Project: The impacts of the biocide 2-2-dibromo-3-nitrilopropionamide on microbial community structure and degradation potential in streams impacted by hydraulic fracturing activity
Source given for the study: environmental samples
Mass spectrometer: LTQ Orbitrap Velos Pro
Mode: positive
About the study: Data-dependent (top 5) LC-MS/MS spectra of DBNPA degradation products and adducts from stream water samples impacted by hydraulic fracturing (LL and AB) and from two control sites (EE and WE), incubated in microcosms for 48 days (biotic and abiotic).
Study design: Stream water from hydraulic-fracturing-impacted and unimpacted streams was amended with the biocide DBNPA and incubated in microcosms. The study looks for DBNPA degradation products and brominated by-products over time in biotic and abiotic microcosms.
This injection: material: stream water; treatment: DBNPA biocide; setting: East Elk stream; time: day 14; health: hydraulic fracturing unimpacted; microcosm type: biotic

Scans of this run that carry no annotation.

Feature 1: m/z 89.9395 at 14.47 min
53.0571 ... 0.10; 60.0892 ... 0.12; 68.9936 ... 0.16; 72.0621 ... 0.12; 77.9988 ... 1.00;
78.9990 ... 0.21; 82.9965 ... 0.34; 87.0040 ... 0.79; 88.0045 ... 0.18

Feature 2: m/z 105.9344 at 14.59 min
53.9101 ... 0.15; 56.0823 ... 0.13; 61.9564 ... 0.13; 73.9452 ... 0.22; 87.9445 ... 1.00

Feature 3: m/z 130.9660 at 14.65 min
53.0511 ... 0.01; 60.9925 ... 0.01; 89.9398 ... 0.04; 112.9559 ... 1.00; 120.0237 ... 0.17;
123.9455 ... 0.01; 130.9666 ... 0.56

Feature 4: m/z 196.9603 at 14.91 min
98.9840 ... 0.18; 120.0237 ... 0.69; 168.9189 ... 0.16; 170.9140 ... 0.12; 170.9326 ... 0.26;
178.9092 ... 0.25; 180.0404 ... 1.00; 180.9096 ... 0.09; 180.9281 ... 0.23; 184.9119 ... 0.10

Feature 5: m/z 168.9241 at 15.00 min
108.9471 ... 0.04; 120.0237 ... 0.27; 125.9737 ... 1.00; 127.0390 ... 0.07; 136.0633 ... 0.05;
139.9530 ... 0.07; 140.9528 ... 0.09; 150.9145 ... 0.07; 158.9635 ... 0.07; 168.9249 ... 0.78

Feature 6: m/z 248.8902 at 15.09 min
120.0237 ... 0.24; 228.8867 ... 0.07; 229.8732 ... 0.58; 230.8733 ... 0.34; 230.8802 ... 0.24;
231.8621 ... 1.00; 236.8951 ... 0.08; 237.8924 ... 0.32; 246.8980 ... 0.09; 248.8927 ... 0.50

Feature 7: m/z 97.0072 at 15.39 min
60.9864 ... 0.03; 78.9970 ... 1.00; 97.0075 ... 0.10

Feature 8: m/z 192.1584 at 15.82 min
53.9621 ... 0.03; 55.0436 ... 0.03; 109.0017 ... 0.03; 113.9699 ... 0.03; 120.0236 ... 0.68;
138.0343 ... 0.04; 157.1417 ... 0.11; 165.0182 ... 0.09; 174.1490 ... 0.10; 175.1522 ... 1.00

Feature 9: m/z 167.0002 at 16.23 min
86.0838 ... 0.11; 120.0236 ... 0.32; 121.9424 ... 0.08; 123.9757 ... 0.19; 138.9639 ... 0.14;
139.0756 ... 0.06; 148.9057 ... 0.38; 149.0958 ... 0.07; 149.9737 ... 1.00; 156.9745 ... 0.12

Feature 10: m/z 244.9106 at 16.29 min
85.0760 ... 0.15; 120.0237 ... 0.03; 163.9944 ... 0.95; 164.9975 ... 0.02; 165.9923 ... 1.00;
209.1650 ... 0.14; 210.1683 ... 0.03; 227.1756 ... 0.14; 227.8842 ... 0.07; 228.1789 ... 0.02

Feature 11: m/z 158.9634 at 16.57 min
96.9609 ... 0.21; 106.9920 ... 0.08; 114.9714 ... 0.06; 116.9763 ... 0.06; 120.0237 ... 0.14;
124.9672 ... 0.03; 128.9508 ... 0.03; 140.1070 ... 0.04; 140.9529 ... 1.00; 158.9635 ... 0.89

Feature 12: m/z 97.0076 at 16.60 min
53.0237 ... 0.03; 60.9866 ... 0.03; 64.0416 ... 0.03; 71.9322 ... 0.03; 73.8910 ... 0.02;
78.9970 ... 1.00; 82.8936 ... 0.02; 87.8912 ... 0.03; 97.0076 ... 0.09

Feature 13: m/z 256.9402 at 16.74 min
120.0236 ... 0.20; 210.9332 ... 0.04; 211.0425 ... 0.65; 211.9536 ... 0.06; 228.9447 ... 0.05;
229.0530 ... 1.00; 229.9638 ... 0.06; 238.9174 ... 0.17; 239.0375 ... 0.03; 246.9372 ... 0.04

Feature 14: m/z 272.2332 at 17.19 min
120.0236 ... 0.51; 128.1434 ... 0.23; 193.9296 ... 0.08; 201.9742 ... 0.09; 226.9279 ... 0.64;
244.9381 ... 0.15; 253.8965 ... 0.13; 254.9873 ... 0.15; 255.1705 ... 1.00; 256.0211 ... 0.12

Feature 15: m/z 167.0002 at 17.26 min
65.0527 ... 0.04; 86.0841 ... 0.14; 90.9403 ... 0.05; 120.0237 ... 0.43; 121.9426 ... 0.10;
138.9638 ... 0.06; 139.0754 ... 0.06; 140.9444 ... 0.05; 149.9737 ... 1.00; 156.9737 ... 0.07

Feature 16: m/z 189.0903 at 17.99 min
87.0986 ... 0.03; 87.9273 ... 0.03; 120.0238 ... 0.11; 129.1024 ... 0.16; 142.9862 ... 0.03;
145.0067 ... 0.03; 145.0423 ... 1.00; 148.9089 ... 0.03; 159.9132 ... 0.03; 178.9166 ... 0.04

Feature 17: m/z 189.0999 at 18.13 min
120.0237 ... 0.12; 127.9629 ... 0.03; 129.1023 ... 0.59; 142.9868 ... 0.04; 143.9948 ... 0.04;
145.0423 ... 1.00; 152.8761 ... 0.02; 161.0388 ... 0.03; 171.0198 ... 0.02; 178.9159 ... 0.03

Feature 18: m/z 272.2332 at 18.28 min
120.0237 ... 0.53; 128.1431 ... 0.08; 201.9743 ... 0.11; 226.9278 ... 1.00; 243.9975 ... 0.07;
244.9378 ... 0.20; 253.8956 ... 0.11; 255.0772 ... 0.07; 255.1704 ... 0.92; 256.0210 ... 0.09

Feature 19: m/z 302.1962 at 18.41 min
120.0236 ... 0.27; 123.1169 ... 1.00; 184.1700 ... 0.20; 202.1075 ... 0.31; 203.9837 ... 0.09;
232.0397 ... 0.13; 241.1437 ... 0.22; 274.8876 ... 0.14; 275.0452 ... 0.50; 287.9133 ... 0.13

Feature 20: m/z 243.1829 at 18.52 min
173.1229 ... 0.10; 181.9302 ... 0.07; 193.1386 ... 1.00; 196.9536 ... 0.31; 197.9613 ... 0.08;
214.9642 ... 0.05; 215.1516 ... 0.21; 224.9934 ... 0.04; 225.9775 ... 0.07; 227.9356 ... 0.09

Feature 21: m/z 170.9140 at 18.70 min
73.9568 ... 0.02; 78.0885 ... 0.02; 82.9317 ... 0.02; 103.0800 ... 0.03; 119.0953 ... 0.02;
120.0236 ... 0.19; 134.0512 ... 0.02; 152.9034 ... 0.13; 154.0500 ... 0.07; 170.9141 ... 1.00

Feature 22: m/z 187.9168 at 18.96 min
76.9606 ... 0.02; 99.9897 ... 0.02; 120.0237 ... 0.07; 144.0106 ... 0.19; 145.8134 ... 0.02;
146.0385 ... 0.02; 159.9754 ... 0.05; 169.9062 ... 1.00; 177.9854 ... 0.02; 187.9168 ... 0.49

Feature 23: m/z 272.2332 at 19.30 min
117.9947 ... 0.07; 120.0236 ... 0.41; 133.8890 ... 0.06; 147.1113 ... 0.07; 226.9276 ... 1.00;
244.9375 ... 0.13; 253.8957 ... 0.08; 254.9311 ... 0.11; 255.1703 ... 0.47; 263.9816 ... 0.07

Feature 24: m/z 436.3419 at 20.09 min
120.0237 ... 0.25; 226.1915 ... 0.22; 324.9133 ... 0.17; 336.2285 ... 0.36; 337.2317 ... 0.44;
337.9734 ... 0.25; 391.2844 ... 1.00; 417.7899 ... 0.13; 418.3254 ... 0.20; 418.7721 ... 0.16

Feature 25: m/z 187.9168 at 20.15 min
83.9343 ... 0.04; 103.0189 ... 0.03; 120.0236 ... 0.18; 144.0107 ... 0.30; 144.0465 ... 0.04;
159.9753 ... 0.07; 169.9062 ... 1.00; 170.1179 ... 0.03; 173.0829 ... 0.04; 187.9168 ... 0.51

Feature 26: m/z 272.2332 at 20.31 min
107.1026 ... 0.07; 110.0387 ... 0.06; 120.0236 ... 0.35; 173.2025 ... 0.06; 190.7832 ... 0.08;
213.2068 ... 0.06; 226.9278 ... 1.00; 244.9390 ... 0.21; 253.8973 ... 0.12; 255.1704 ... 0.59

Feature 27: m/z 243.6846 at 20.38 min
123.1169 ... 0.81; 173.1228 ... 0.11; 181.9299 ... 0.19; 193.1385 ... 1.00; 196.9535 ... 0.72;
215.1516 ... 0.17; 224.9934 ... 0.20; 225.9774 ... 0.39; 226.1439 ... 0.12; 227.9356 ... 0.19

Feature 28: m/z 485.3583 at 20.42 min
120.0238 ... 0.04; 184.1697 ... 0.15; 185.1728 ... 0.09; 302.1962 ... 0.83; 303.1997 ... 1.00;
343.3081 ... 0.02; 385.2687 ... 0.04; 386.2740 ... 0.10; 424.3056 ... 0.06; 425.3090 ... 0.24

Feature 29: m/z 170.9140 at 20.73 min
51.9462 ... 0.02; 58.0442 ... 0.02; 70.0895 ... 0.02; 120.0236 ... 0.15; 143.8302 ... 0.02;
145.9220 ... 0.02; 152.9034 ... 0.15; 154.0498 ... 0.10; 163.8116 ... 0.02; 170.9141 ... 1.00

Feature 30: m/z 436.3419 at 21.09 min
120.0237 ... 0.08; 209.1648 ... 0.09; 226.1917 ... 0.13; 227.1945 ... 0.09; 336.2284 ... 0.28;
337.2312 ... 0.33; 337.9730 ... 0.17; 391.2843 ... 1.00; 417.7897 ... 0.12; 418.3256 ... 0.16

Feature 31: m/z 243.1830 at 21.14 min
123.1169 ... 0.15; 181.9301 ... 0.27; 193.1385 ... 0.42; 196.9535 ... 1.00; 197.9613 ... 0.22;
198.9689 ... 0.11; 214.9643 ... 0.12; 224.9933 ... 0.17; 225.9773 ... 0.30; 227.9355 ... 0.27

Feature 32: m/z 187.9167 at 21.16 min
85.9940 ... 0.03; 120.0235 ... 0.11; 143.1547 ... 0.04; 144.0106 ... 0.32; 149.8417 ... 0.03;
159.9753 ... 0.04; 160.1874 ... 0.03; 169.9062 ... 1.00; 173.0834 ... 0.04; 187.9168 ... 0.45

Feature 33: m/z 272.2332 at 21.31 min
120.0236 ... 0.27; 167.0391 ... 0.08; 173.8518 ... 0.08; 193.9301 ... 0.08; 199.2182 ... 0.08;
226.9277 ... 1.00; 244.9387 ... 0.13; 253.8972 ... 0.15; 254.9317 ... 0.12; 255.1703 ... 0.52

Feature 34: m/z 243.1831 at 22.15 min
123.1168 ... 0.23; 181.9300 ... 0.27; 193.1384 ... 0.31; 196.9535 ... 1.00; 197.9614 ... 0.20;
198.9691 ... 0.11; 214.9640 ... 0.14; 224.9933 ... 0.27; 225.9774 ... 0.32; 227.9355 ... 0.27

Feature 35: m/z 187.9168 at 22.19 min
66.9323 ... 0.03; 119.9954 ... 0.05; 120.0235 ... 0.14; 143.1544 ... 0.04; 144.0106 ... 0.31;
149.9361 ... 0.03; 159.9749 ... 0.09; 169.9062 ... 1.00; 171.9277 ... 0.03; 187.9168 ... 0.49

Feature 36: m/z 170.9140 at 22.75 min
51.9608 ... 0.02; 59.0832 ... 0.02; 71.0082 ... 0.02; 85.0073 ... 0.02; 120.0235 ... 0.09;
146.9230 ... 0.02; 152.8634 ... 0.05; 152.9034 ... 0.12; 154.0499 ... 0.10; 170.9141 ... 1.00

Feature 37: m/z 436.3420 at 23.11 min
120.0236 ... 0.22; 226.1914 ... 0.18; 227.1952 ... 0.12; 324.9128 ... 0.11; 336.2277 ... 0.27;
337.2317 ... 0.49; 337.9720 ... 0.11; 391.2845 ... 1.00; 417.3229 ... 0.10; 418.3261 ... 0.15

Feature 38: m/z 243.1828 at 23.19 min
123.1169 ... 0.18; 181.9300 ... 0.26; 193.1385 ... 0.27; 196.9535 ... 1.00; 197.9615 ... 0.22;
198.9692 ... 0.12; 214.9642 ... 0.14; 224.9932 ... 0.21; 225.9774 ... 0.32; 227.9356 ... 0.29

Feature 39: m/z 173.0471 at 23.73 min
58.0066 ... 0.08; 72.0756 ... 0.08; 79.0639 ... 0.07; 100.1118 ... 0.12; 111.0441 ... 0.21;
118.0150 ... 0.06; 120.0236 ... 0.31; 131.9503 ... 0.12; 155.0703 ... 1.00; 155.1174 ... 0.11

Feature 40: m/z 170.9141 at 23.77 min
93.9761 ... 0.02; 120.0237 ... 0.13; 126.0412 ... 0.03; 152.9034 ... 0.16; 154.0499 ... 0.08;
162.1958 ... 0.03; 163.8824 ... 0.02; 170.9141 ... 1.00

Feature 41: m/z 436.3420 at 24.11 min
120.0236 ... 0.10; 226.1914 ... 0.20; 227.1943 ... 0.13; 336.2281 ... 0.33; 337.2315 ... 0.51;
337.9720 ... 0.17; 391.2842 ... 1.00; 417.3239 ... 0.09; 417.7928 ... 0.11; 418.3259 ... 0.19

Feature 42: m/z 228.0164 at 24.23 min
100.1121 ... 0.11; 101.1154 ... 0.03; 117.1386 ... 0.04; 118.1421 ... 0.01; 121.8532 ... 0.01;
209.1649 ... 0.81; 210.1682 ... 1.00

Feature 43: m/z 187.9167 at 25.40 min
63.9948 ... 0.03; 119.9952 ... 0.04; 120.0237 ... 0.17; 129.9417 ... 0.03; 144.0106 ... 0.45;
159.9757 ... 0.03; 165.1770 ... 0.03; 169.9062 ... 1.00; 171.1146 ... 0.03; 187.9167 ... 0.56

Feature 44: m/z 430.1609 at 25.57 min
208.9533 ... 0.24; 210.9503 ... 0.15; 318.9220 ... 0.49; 320.9194 ... 1.00; 331.7964 ... 0.22;
342.0178 ... 0.31; 347.8497 ... 0.14; 360.0302 ... 0.09; 385.1035 ... 0.50; 413.0769 ... 0.12

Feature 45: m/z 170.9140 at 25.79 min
59.9091 ... 0.04; 77.9127 ... 0.04; 105.9829 ... 0.05; 120.0237 ... 0.15; 123.0438 ... 0.04;
136.8930 ... 0.04; 142.1471 ... 0.04; 152.9035 ... 0.16; 154.0497 ... 0.09; 170.9140 ... 1.00

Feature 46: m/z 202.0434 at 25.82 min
108.0444 ... 1.00; 109.0477 ... 0.07; 120.0235 ... 0.07; 129.9825 ... 0.08; 146.1174 ... 0.09;
173.9258 ... 0.08; 175.0324 ... 0.04; 184.0757 ... 0.08; 192.9220 ... 0.05; 197.9256 ... 0.10

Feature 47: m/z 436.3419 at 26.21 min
120.0236 ... 0.23; 209.1646 ... 0.17; 226.1913 ... 0.45; 227.1947 ... 0.29; 336.2281 ... 0.75;
337.2317 ... 1.00; 337.9720 ... 0.15; 391.2843 ... 0.99; 417.3228 ... 0.19; 418.3258 ... 0.43

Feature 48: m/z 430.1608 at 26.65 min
120.0236 ... 0.18; 208.9530 ... 0.29; 210.9504 ... 0.14; 318.9222 ... 0.65; 320.9190 ... 1.00;
331.7961 ... 0.31; 342.0176 ... 0.21; 347.8493 ... 0.14; 385.1028 ... 0.83; 385.2060 ... 0.12

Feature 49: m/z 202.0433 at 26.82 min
108.0444 ... 1.00; 109.0477 ... 0.08; 120.0236 ... 0.09; 129.9825 ... 0.09; 146.1175 ... 0.10;
173.9256 ... 0.08; 175.0315 ... 0.03; 184.0761 ... 0.11; 192.9228 ... 0.03; 197.9259 ... 0.14

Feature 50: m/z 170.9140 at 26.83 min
63.9381 ... 0.03; 75.9036 ... 0.03; 104.9481 ... 0.03; 117.9957 ... 0.03; 120.0236 ... 0.15;
146.0029 ... 0.03; 152.9035 ... 0.13; 154.0497 ... 0.10; 166.1970 ... 0.03; 170.9141 ... 1.00

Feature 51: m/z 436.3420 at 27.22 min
120.0235 ... 0.18; 209.1645 ... 0.22; 226.1915 ... 0.53; 227.1950 ... 0.21; 322.9173 ... 0.17;
336.2280 ... 0.80; 337.2317 ... 1.00; 391.2842 ... 0.55; 417.3228 ... 0.18; 418.3254 ... 0.51

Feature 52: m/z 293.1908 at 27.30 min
120.0235 ... 0.03; 123.1168 ... 0.07; 145.0497 ... 0.03; 193.1385 ... 1.00; 202.1075 ... 0.26;
206.1468 ... 0.04; 234.1777 ... 0.07; 247.8758 ... 0.04; 259.9072 ... 0.04; 274.9307 ... 0.17

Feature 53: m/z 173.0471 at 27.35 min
86.0734 ... 0.06; 105.8672 ... 0.06; 111.0439 ... 0.24; 114.0912 ... 0.08; 119.9955 ... 0.07;
120.0236 ... 0.31; 123.0730 ... 0.06; 131.9512 ... 0.07; 155.0702 ... 1.00; 155.1176 ... 0.11

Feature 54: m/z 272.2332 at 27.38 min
120.0236 ... 0.30; 172.1332 ... 0.11; 181.9160 ... 0.08; 190.9399 ... 0.11; 201.9743 ... 0.09;
226.9276 ... 0.78; 250.1610 ... 0.08; 254.9308 ... 0.07; 255.1704 ... 1.00; 257.9170 ... 0.08

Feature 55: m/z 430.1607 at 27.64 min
120.0236 ... 0.06; 208.9532 ... 0.05; 318.9221 ... 0.10; 320.9191 ... 0.21; 331.7963 ... 0.10;
342.0179 ... 0.14; 347.8488 ... 0.05; 368.0766 ... 0.11; 385.1031 ... 1.00; 385.2066 ... 0.19

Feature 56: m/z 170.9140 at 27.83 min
52.9997 ... 0.03; 60.0723 ... 0.03; 83.0953 ... 0.04; 118.9961 ... 0.03; 120.0236 ... 0.13;
120.8526 ... 0.04; 152.9032 ... 0.11; 154.0499 ... 0.13; 170.9140 ... 1.00

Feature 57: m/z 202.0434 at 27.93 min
94.0649 ... 0.05; 108.0444 ... 1.00; 109.0478 ... 0.11; 120.0236 ... 0.14; 123.1169 ... 0.04;
129.9828 ... 0.06; 146.1176 ... 0.16; 173.9257 ... 0.11; 184.0761 ... 0.08; 197.9259 ... 0.13

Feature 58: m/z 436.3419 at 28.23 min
209.1654 ... 0.23; 210.1488 ... 0.17; 210.1678 ... 0.13; 226.1914 ... 0.43; 227.1948 ... 0.27;
336.2281 ... 0.66; 337.2315 ... 1.00; 391.2842 ... 0.47; 417.3218 ... 0.14; 418.3257 ... 0.43

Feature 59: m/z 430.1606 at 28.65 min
120.0237 ... 0.07; 208.9533 ... 0.06; 318.9220 ... 0.13; 320.9193 ... 0.27; 331.7962 ... 0.06;
342.0180 ... 0.12; 360.0272 ... 0.04; 368.0767 ... 0.09; 385.1031 ... 1.00; 385.2071 ... 0.10

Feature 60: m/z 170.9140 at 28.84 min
55.9733 ... 0.04; 70.9209 ... 0.04; 71.8899 ... 0.05; 85.0681 ... 0.04; 119.9741 ... 0.05;
120.0236 ... 0.21; 152.9032 ... 0.15; 153.0911 ... 0.06; 154.0498 ... 0.17; 170.9140 ... 1.00

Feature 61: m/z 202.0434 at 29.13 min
108.0444 ... 1.00; 109.0476 ... 0.05; 120.0236 ... 0.11; 129.9824 ... 0.09; 146.1175 ... 0.11;
173.9259 ... 0.05; 184.0758 ... 0.09; 185.0802 ... 0.02; 192.9219 ... 0.04; 197.9259 ... 0.09

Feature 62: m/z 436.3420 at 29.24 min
120.0237 ... 0.14; 209.1650 ... 0.26; 210.1489 ... 0.16; 210.1683 ... 0.11; 226.1914 ... 0.50;
227.1948 ... 0.22; 336.2280 ... 1.00; 337.2316 ... 0.85; 417.3223 ... 0.23; 418.3257 ... 0.39

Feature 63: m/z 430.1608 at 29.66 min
120.0238 ... 0.07; 318.9222 ... 0.12; 320.9191 ... 0.20; 331.7964 ... 0.09; 342.0178 ... 0.12;
360.0280 ... 0.06; 368.0764 ... 0.12; 385.1031 ... 1.00; 385.2062 ... 0.08; 413.0768 ... 0.06

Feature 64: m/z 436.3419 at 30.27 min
209.1649 ... 0.28; 210.1489 ... 0.21; 210.1682 ... 0.15; 211.1525 ... 0.10; 226.1914 ... 0.54;
227.1949 ... 0.27; 336.2282 ... 0.89; 337.2316 ... 1.00; 417.3224 ... 0.26; 418.3260 ... 0.44

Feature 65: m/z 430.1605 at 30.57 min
120.0236 ... 0.10; 208.9532 ... 0.17; 210.9502 ... 0.09; 318.9221 ... 0.42; 320.9193 ... 1.00;
343.0147 ... 0.07; 386.1061 ... 0.23; 395.0676 ... 0.05; 413.0767 ... 0.46; 414.0734 ... 0.03

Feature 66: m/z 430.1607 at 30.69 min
120.0238 ... 0.04; 318.9223 ... 0.06; 320.9192 ... 0.11; 331.7967 ... 0.03; 342.0179 ... 0.06;
368.0768 ... 0.11; 384.7661 ... 0.02; 385.1031 ... 1.00; 385.2059 ... 0.06; 413.0762 ... 0.09

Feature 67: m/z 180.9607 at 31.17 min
91.0543 ... 0.02; 93.0699 ... 0.02; 105.0334 ... 0.21; 108.0236 ... 0.01; 120.0236 ... 0.15;
137.1074 ... 0.03; 149.0234 ... 0.03; 163.9342 ... 1.00; 167.0924 ... 0.01; 173.2169 ... 0.01

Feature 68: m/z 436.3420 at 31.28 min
120.0235 ... 0.09; 209.1649 ... 0.24; 210.1489 ... 0.20; 210.1682 ... 0.11; 226.1914 ... 0.55;
227.1949 ... 0.27; 336.2281 ... 1.00; 337.2316 ... 0.90; 417.3221 ... 0.27; 418.3258 ... 0.43

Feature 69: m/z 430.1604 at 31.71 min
120.0237 ... 0.09; 208.9534 ... 0.04; 318.9224 ... 0.13; 319.9252 ... 0.04; 320.9192 ... 0.19;
341.0183 ... 0.04; 342.0177 ... 0.14; 368.0761 ... 0.14; 385.1030 ... 1.00; 413.0767 ... 0.22

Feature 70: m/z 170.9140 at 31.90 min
85.1035 ... 0.05; 87.8881 ... 0.05; 89.9774 ... 0.06; 120.0236 ... 0.37; 129.1014 ... 0.06;
136.0056 ... 0.06; 152.9035 ... 0.13; 153.0913 ... 0.07; 154.0499 ... 0.19; 170.9141 ... 1.00

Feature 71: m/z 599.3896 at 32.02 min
202.1073 ... 0.05; 216.1230 ... 0.36; 298.2013 ... 0.70; 302.1960 ... 0.21; 324.2167 ... 0.04;
385.2697 ... 1.00; 416.2279 ... 0.46; 467.3481 ... 0.44; 499.3002 ... 0.04; 538.3386 ... 0.06

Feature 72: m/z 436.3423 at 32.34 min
209.1649 ... 0.29; 210.1488 ... 0.20; 210.1684 ... 0.11; 211.1524 ... 0.11; 226.1914 ... 0.61;
227.1949 ... 0.27; 336.2281 ... 1.00; 337.2316 ... 0.90; 417.3222 ... 0.29; 418.3258 ... 0.39

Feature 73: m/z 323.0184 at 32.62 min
223.0387 ... 0.01; 251.0340 ... 0.10; 295.0237 ... 0.13; 304.0241 ... 1.00; 305.0275 ... 0.29;
306.0757 ... 0.05; 323.0186 ... 0.12

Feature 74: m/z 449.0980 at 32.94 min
120.0237 ... 0.35; 205.1335 ... 0.72; 209.1648 ... 0.13; 307.2014 ... 0.07; 321.2654 ... 0.16;
336.2279 ... 0.52; 354.2389 ... 0.25; 378.0391 ... 0.11; 431.0873 ... 0.81; 431.3018 ... 1.00

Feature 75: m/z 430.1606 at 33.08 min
120.0237 ... 0.02; 208.9532 ... 0.03; 318.9223 ... 0.08; 320.9193 ... 0.16; 385.2433 ... 0.12;
386.0872 ... 1.00; 386.2464 ... 0.05; 395.0667 ... 0.04; 413.0768 ... 0.42

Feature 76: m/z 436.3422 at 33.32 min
209.1649 ... 0.22; 210.1489 ... 0.18; 210.1683 ... 0.06; 226.1915 ... 0.50; 227.1949 ... 0.12;
335.2440 ... 0.05; 336.2281 ... 1.00; 337.2316 ... 0.45; 417.3224 ... 0.33; 418.3258 ... 0.21

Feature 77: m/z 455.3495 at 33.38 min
209.1649 ... 0.22; 210.1682 ... 0.25; 226.1914 ... 0.06; 227.1948 ... 0.07; 336.2282 ... 0.07;
337.2317 ... 0.19; 338.2344 ... 0.07; 418.3257 ... 0.06; 436.3365 ... 0.87; 437.3392 ... 1.00

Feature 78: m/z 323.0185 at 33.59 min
175.0021 ... 0.01; 223.0390 ... 0.02; 251.0339 ... 0.16; 295.0238 ... 0.20; 304.0240 ... 1.00;
305.0276 ... 0.22; 323.0187 ... 0.24

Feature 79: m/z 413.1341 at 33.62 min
120.0236 ... 0.02; 341.0920 ... 0.02; 351.0686 ... 0.03; 368.0770 ... 0.04; 369.0801 ... 0.23;
378.1166 ... 0.14; 395.0663 ... 0.13; 395.3378 ... 0.03; 396.0683 ... 0.12; 396.1272 ... 1.00

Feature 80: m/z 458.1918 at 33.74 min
120.0236 ... 0.14; 350.0671 ... 0.07; 351.0693 ... 0.19; 396.1258 ... 0.06; 413.1339 ... 0.13;
414.0829 ... 0.04; 414.1376 ... 1.00; 415.7458 ... 0.04; 441.1281 ... 0.24; 442.3181 ... 0.06

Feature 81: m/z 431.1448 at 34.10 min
208.9532 ... 0.02; 318.9222 ... 0.06; 320.9192 ... 0.12; 385.2433 ... 0.03; 386.0871 ... 1.00;
395.0667 ... 0.02; 413.0768 ... 0.16

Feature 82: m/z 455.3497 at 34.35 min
209.1649 ... 0.28; 210.1682 ... 0.27; 226.1914 ... 0.08; 227.1949 ... 0.07; 336.2281 ... 0.08;
337.2316 ... 0.21; 338.2342 ... 0.07; 418.3260 ... 0.06; 436.3364 ... 1.00; 437.3392 ... 0.79

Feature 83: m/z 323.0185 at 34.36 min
120.0236 ... 0.01; 223.0390 ... 0.03; 251.0340 ... 0.32; 252.0373 ... 0.06; 295.0237 ... 0.39;
296.0271 ... 0.08; 305.0276 ... 0.24; 306.0292 ... 0.06; 306.0764 ... 0.03; 323.0186 ... 1.00

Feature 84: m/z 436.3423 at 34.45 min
209.1650 ... 0.24; 210.1489 ... 0.20; 210.1683 ... 0.10; 211.1522 ... 0.06; 226.1914 ... 0.54;
227.1948 ... 0.21; 336.2281 ... 1.00; 337.2316 ... 0.72; 417.3223 ... 0.31; 418.3258 ... 0.33

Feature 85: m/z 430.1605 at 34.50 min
120.0236 ... 0.12; 208.9533 ... 0.11; 318.9220 ... 0.28; 319.9254 ... 0.07; 320.9191 ... 0.46;
342.0173 ... 0.15; 368.0758 ... 0.14; 385.1029 ... 1.00; 385.2434 ... 0.43; 413.0768 ... 0.57

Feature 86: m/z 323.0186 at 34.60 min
175.0022 ... 0.01; 223.0390 ... 0.02; 251.0340 ... 0.24; 295.0238 ... 0.31; 304.0241 ... 1.00;
305.0276 ... 0.21; 323.0186 ... 0.39

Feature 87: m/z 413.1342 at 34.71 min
120.0236 ... 0.04; 341.0892 ... 0.01; 351.0692 ... 0.02; 368.0764 ... 0.11; 369.0800 ... 1.00;
378.1167 ... 0.10; 395.0660 ... 0.09; 395.1240 ... 0.02; 396.0675 ... 0.07; 396.1272 ... 0.86

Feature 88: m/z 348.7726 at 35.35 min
227.1755 ... 0.04; 276.7278 ... 0.29; 277.2296 ... 0.06; 285.2411 ... 0.05; 303.0401 ... 0.26;
321.0506 ... 0.81; 331.0714 ... 0.16; 331.2540 ... 0.05; 340.2593 ... 1.00; 340.7610 ... 0.50

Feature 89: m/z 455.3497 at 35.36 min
209.1650 ... 0.21; 210.1489 ... 0.05; 210.1683 ... 0.20; 226.1914 ... 0.06; 227.1948 ... 0.06;
336.2282 ... 0.06; 337.2317 ... 0.20; 418.3260 ... 0.06; 436.3362 ... 1.00; 437.3391 ... 0.25

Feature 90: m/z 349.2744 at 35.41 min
276.7278 ... 0.14; 277.2295 ... 0.04; 285.2409 ... 0.04; 303.0401 ... 0.18; 321.0506 ... 0.58;
331.0713 ... 0.11; 331.2539 ... 0.02; 339.7675 ... 0.02; 340.2592 ... 1.00; 340.7610 ... 0.31

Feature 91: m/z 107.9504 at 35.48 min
89.9398 ... 1.00; 93.9187 ... 0.06; 95.0693 ... 0.06; 105.0819 ... 0.06

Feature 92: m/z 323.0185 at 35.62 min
175.0023 ... 0.02; 223.0389 ... 0.05; 251.0339 ... 0.46; 267.0289 ... 0.02; 295.0237 ... 0.61;
304.0240 ... 1.00; 305.0274 ... 0.23; 306.0758 ... 0.01; 323.0186 ... 0.70

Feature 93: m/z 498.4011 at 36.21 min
244.2031 ... 0.06; 255.1713 ... 0.05; 337.2125 ... 0.07; 354.2402 ... 0.07; 371.3033 ... 0.06;
453.3455 ... 1.00; 470.3715 ... 0.07; 480.3566 ... 0.15; 481.1049 ... 0.12; 481.3403 ... 0.55

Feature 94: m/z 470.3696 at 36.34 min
209.1649 ... 0.08; 226.1437 ... 0.09; 227.1473 ... 0.09; 243.1702 ... 0.08; 244.1738 ... 0.09;
353.2066 ... 0.06; 354.2108 ... 0.14; 434.3209 ... 0.13; 452.3315 ... 1.00; 453.3177 ... 0.10

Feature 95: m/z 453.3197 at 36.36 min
209.1653 ... 0.18; 210.1493 ... 0.07; 226.1918 ... 0.11; 326.2809 ... 0.02; 335.2450 ... 0.02;
336.2288 ... 0.21; 343.3075 ... 0.02; 417.3237 ... 0.05; 435.3340 ... 1.00; 436.3374 ... 0.17

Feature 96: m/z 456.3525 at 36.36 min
209.1650 ... 0.19; 210.1682 ... 0.24; 211.1715 ... 0.10; 227.1948 ... 0.08; 337.2318 ... 0.12;
338.2343 ... 0.20; 419.3290 ... 0.08; 437.3390 ... 1.00; 438.3421 ... 0.10; 456.3521 ... 0.43

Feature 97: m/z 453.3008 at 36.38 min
209.1652 ... 0.19; 210.1492 ... 0.07; 226.1917 ... 0.12; 326.2808 ... 0.02; 335.2448 ... 0.02;
336.2286 ... 0.23; 343.3073 ... 0.03; 417.3234 ... 0.05; 435.3336 ... 1.00; 436.3370 ... 0.22

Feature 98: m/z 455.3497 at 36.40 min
209.1649 ... 0.29; 210.1682 ... 0.28; 226.1914 ... 0.10; 227.1948 ... 0.09; 336.2283 ... 0.10;
337.2315 ... 0.29; 418.3259 ... 0.09; 436.3362 ... 1.00; 437.3393 ... 0.20; 455.3496 ... 0.41

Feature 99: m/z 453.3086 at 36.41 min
209.1652 ... 0.17; 210.1492 ... 0.06; 226.1917 ... 0.10; 326.2808 ... 0.02; 335.2447 ... 0.02;
336.2286 ... 0.19; 343.3073 ... 0.02; 417.3234 ... 0.05; 435.3336 ... 1.00; 436.3372 ... 0.14

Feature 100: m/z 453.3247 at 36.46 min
209.1661 ... 0.13; 210.1501 ... 0.04; 226.1927 ... 0.06; 326.2821 ... 0.02; 335.2462 ... 0.01;
336.2300 ... 0.13; 343.3087 ... 0.02; 417.3250 ... 0.03; 435.3354 ... 1.00

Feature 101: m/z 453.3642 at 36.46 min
209.1662 ... 0.13; 210.1502 ... 0.04; 226.1928 ... 0.07; 326.2823 ... 0.02; 335.2462 ... 0.01;
336.2302 ... 0.14; 343.3089 ... 0.02; 417.3252 ... 0.03; 435.3356 ... 1.00

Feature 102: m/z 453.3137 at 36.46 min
209.1661 ... 0.11; 210.1501 ... 0.03; 226.1927 ... 0.05; 326.2819 ... 0.01; 335.2462 ... 0.01;
336.2300 ... 0.11; 343.3088 ... 0.02; 417.3250 ... 0.03; 435.3354 ... 1.00

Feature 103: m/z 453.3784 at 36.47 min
209.1662 ... 0.13; 210.1502 ... 0.04; 226.1928 ... 0.07; 326.2823 ... 0.02; 335.2464 ... 0.01;
336.2302 ... 0.14; 343.3090 ... 0.02; 417.3252 ... 0.03; 435.3356 ... 1.00

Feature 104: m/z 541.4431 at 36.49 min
201.1032 ... 1.00; 453.3462 ... 0.37; 455.3195 ... 0.09; 466.3109 ... 0.07; 485.3329 ... 0.09;
486.3385 ... 0.12; 506.1099 ... 0.07; 523.1155 ... 0.47; 523.3351 ... 0.29; 524.1179 ... 0.06

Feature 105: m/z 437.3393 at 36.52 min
166.1591 ... 0.18; 209.1649 ... 0.35; 210.1683 ... 0.36; 226.1914 ... 0.23; 227.1949 ... 0.21;
326.2995 ... 0.22; 327.2838 ... 0.45; 337.2316 ... 0.57; 418.3259 ... 1.00; 437.3393 ... 0.24

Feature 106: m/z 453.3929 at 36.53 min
209.1651 ... 0.14; 210.1491 ... 0.04; 226.1917 ... 0.07; 228.1596 ... 0.01; 326.2807 ... 0.02;
335.2446 ... 0.01; 336.2285 ... 0.14; 343.3070 ... 0.02; 417.3231 ... 0.04; 435.3334 ... 1.00

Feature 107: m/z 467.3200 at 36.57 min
210.1492 ... 0.06; 336.2271 ... 0.07; 337.2128 ... 0.14; 337.2309 ... 0.13; 338.2156 ... 0.32;
341.2632 ... 0.05; 354.2383 ... 0.09; 355.2422 ... 0.25; 450.3156 ... 1.00; 451.3001 ... 0.10

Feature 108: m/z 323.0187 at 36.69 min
175.0024 ... 0.02; 223.0389 ... 0.05; 251.0339 ... 0.47; 267.0285 ... 0.01; 295.0237 ... 0.61;
304.0240 ... 1.00; 305.0275 ... 0.22; 306.0754 ... 0.01; 323.0186 ... 0.63

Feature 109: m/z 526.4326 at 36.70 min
411.3693 ... 0.45; 412.3743 ... 0.19; 442.3430 ... 0.14; 451.3230 ... 0.29; 453.3438 ... 1.00;
466.3390 ... 0.12; 469.3391 ... 0.20; 481.3034 ... 0.24; 506.2540 ... 0.24; 508.3501 ... 0.23

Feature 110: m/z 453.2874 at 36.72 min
209.1652 ... 0.14; 210.1492 ... 0.05; 226.1917 ... 0.08; 326.2807 ... 0.02; 335.2448 ... 0.01;
336.2285 ... 0.16; 343.3073 ... 0.02; 417.3232 ... 0.04; 435.3335 ... 1.00; 436.3376 ... 0.02

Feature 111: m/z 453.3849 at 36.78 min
209.1654 ... 0.13; 210.1494 ... 0.04; 226.1919 ... 0.06; 326.2809 ... 0.02; 335.2450 ... 0.01;
336.2288 ... 0.13; 343.3075 ... 0.02; 417.3235 ... 0.03; 435.3338 ... 1.00

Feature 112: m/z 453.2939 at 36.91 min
209.1652 ... 0.13; 210.1492 ... 0.04; 226.1917 ... 0.06; 228.1597 ... 0.01; 326.2808 ... 0.02;
335.2445 ... 0.01; 336.2285 ... 0.14; 343.3071 ... 0.02; 417.3232 ... 0.03; 435.3334 ... 1.00

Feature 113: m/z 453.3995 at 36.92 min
209.1653 ... 0.13; 210.1493 ... 0.04; 226.1918 ... 0.06; 326.2809 ... 0.02; 335.2447 ... 0.01;
336.2286 ... 0.14; 343.3073 ... 0.02; 417.3233 ... 0.04; 435.3336 ... 1.00

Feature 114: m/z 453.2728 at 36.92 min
209.1653 ... 0.15; 210.1493 ... 0.05; 226.1918 ... 0.08; 326.2809 ... 0.02; 335.2448 ... 0.01;
336.2287 ... 0.17; 343.3073 ... 0.02; 417.3235 ... 0.04; 435.3337 ... 1.00; 436.3375 ... 0.04

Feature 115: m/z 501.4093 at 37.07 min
210.1493 ... 0.08; 272.1972 ... 0.17; 337.2117 ... 0.18; 354.2380 ... 0.09; 382.2333 ... 0.28;
457.3385 ... 0.21; 458.0981 ... 0.21; 465.3088 ... 0.17; 483.3180 ... 1.00; 484.2501 ... 0.34

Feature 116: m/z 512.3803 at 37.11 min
249.7935 ... 0.05; 337.2112 ... 0.05; 423.0036 ... 0.31; 467.0507 ... 0.07; 467.3220 ... 0.10;
483.7323 ... 0.05; 484.2672 ... 0.11; 494.3367 ... 0.06; 494.3659 ... 0.07; 495.0819 ... 1.00

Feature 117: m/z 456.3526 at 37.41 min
209.1649 ... 0.15; 210.1682 ... 0.19; 211.1716 ... 0.08; 226.1914 ... 0.04; 227.1948 ... 0.06;
337.2316 ... 0.09; 338.2343 ... 0.15; 419.3288 ... 0.06; 437.3391 ... 1.00; 438.3419 ... 0.13

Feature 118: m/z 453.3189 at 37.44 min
209.1654 ... 0.14; 210.1494 ... 0.05; 226.1919 ... 0.08; 326.2810 ... 0.02; 335.2450 ... 0.01;
336.2288 ... 0.16; 343.3075 ... 0.02; 417.3235 ... 0.04; 435.3339 ... 1.00; 436.3379 ... 0.02
